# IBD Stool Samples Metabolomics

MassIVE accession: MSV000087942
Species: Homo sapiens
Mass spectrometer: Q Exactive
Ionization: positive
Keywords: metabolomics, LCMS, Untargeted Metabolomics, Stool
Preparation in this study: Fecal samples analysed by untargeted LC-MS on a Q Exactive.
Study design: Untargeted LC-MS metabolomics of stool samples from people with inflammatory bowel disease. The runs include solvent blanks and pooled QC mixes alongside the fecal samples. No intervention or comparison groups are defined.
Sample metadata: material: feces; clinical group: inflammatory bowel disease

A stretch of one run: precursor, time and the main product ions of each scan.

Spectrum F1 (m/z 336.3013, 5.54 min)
strong (>30%): 336.3013
weak (<5%): 53.9117 53.9903 57.0704 59.0497 62.0605 67.8819 81.0701 83.0856 104.9186 106.1205 111.0735 121.1020 135.1172 139.0743 173.1322 193.8781 247.8098 277.7871 282.2698 312.1594

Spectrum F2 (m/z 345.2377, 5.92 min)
strong (>30%): 345.2379
weak (<5%): 95.0855 240.2690

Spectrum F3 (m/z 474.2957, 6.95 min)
strong (>30%): 474.2960
medium (5-30%): 62.9822 81.0188 82.9450 89.0599 90.9767 250.1779
weak (<5%): 97.8700 109.1014 113.0156 160.9849 183.0176 221.1758 240.8860 450.1992 461.9721
